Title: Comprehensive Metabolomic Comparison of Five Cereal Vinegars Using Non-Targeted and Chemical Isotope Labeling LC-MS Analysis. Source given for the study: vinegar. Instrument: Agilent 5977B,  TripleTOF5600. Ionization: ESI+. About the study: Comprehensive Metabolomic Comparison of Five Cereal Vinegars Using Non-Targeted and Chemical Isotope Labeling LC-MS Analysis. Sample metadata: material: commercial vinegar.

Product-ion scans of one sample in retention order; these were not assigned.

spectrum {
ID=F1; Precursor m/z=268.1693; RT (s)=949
268.1665	100
198.0897	96
170.0951	31
154.0637	19
155.0717	12
156.0777	7
128.0587	4
153.0666	3
167.0651	3
180.0784	3
}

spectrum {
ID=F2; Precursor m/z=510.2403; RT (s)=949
413.1848	100
120.0835	72
492.2938	61
492.1905	49
492.2469	49
413.2018	44
333.1103	40
294.1378	37
282.1473	28
366.1878	21
}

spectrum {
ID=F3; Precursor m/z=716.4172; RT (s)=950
456.2850	100
585.3287	70
298.1791	56
343.1922	50
698.3942	48
297.1867	37
411.2673	37
212.0993	34
588.3611	26
227.1828	24
}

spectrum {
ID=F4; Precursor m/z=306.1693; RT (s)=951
260.1523	100
149.0851	45
242.1073	29
232.1422	28
163.1125	23
259.1463	22
135.0233	21
115.0558	20
232.1604	17
140.0667	16
}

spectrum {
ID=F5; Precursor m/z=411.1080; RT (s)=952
393.1050	100
218.1086	93
236.0653	90
353.2045	79
267.1508	55
263.1042	55
349.2356	47
280.0720	42
127.0518	38
393.1794	33
}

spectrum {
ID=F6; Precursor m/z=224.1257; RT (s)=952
208.0281	100
191.9987	79
150.0387	18
163.9709	16
206.1603	14
137.9548	13
73.0449	12
96.9341	12
134.0191	11
133.0112	11
}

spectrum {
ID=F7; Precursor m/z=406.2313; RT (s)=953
406.2282	100
309.1834	30
371.1064	12
293.1557	11
196.0950	10
311.0901	8
388.1771	6
263.1686	5
161.0638	5
149.0610	3
}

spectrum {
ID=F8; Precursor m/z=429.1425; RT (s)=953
211.0529	100
312.0941	67
233.0848	50
239.0360	48
294.0878	48
239.0509	41
322.1014	25
383.1606	19
86.0966	16
340.0918	16
}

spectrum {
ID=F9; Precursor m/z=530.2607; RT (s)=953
144.1019	100
291.1631	36
240.1019	36
120.0843	32
512.1812	16
197.1325	14
212.1000	13
387.1804	13
70.0670	10
298.0791	9
}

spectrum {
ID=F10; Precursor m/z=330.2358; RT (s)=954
312.1564	100
198.0913	55
185.0684	8
196.0720	7
167.0547	6
86.0955	5
98.9831	4
182.0520	4
197.0888	3
92.0478	3
}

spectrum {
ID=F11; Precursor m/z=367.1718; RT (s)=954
207.0885	100
349.2081	52
307.1133	49
157.0386	44
236.0631	43
321.1256	37
211.0359	30
308.0538	24
291.1467	24
179.0818	19
}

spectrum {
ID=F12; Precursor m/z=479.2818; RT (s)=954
479.2848	100
295.1586	9
283.1379	8
461.1955	8
196.0981	8
366.1946	7
362.2427	7
311.1018	6
286.1900	6
185.0947	5
}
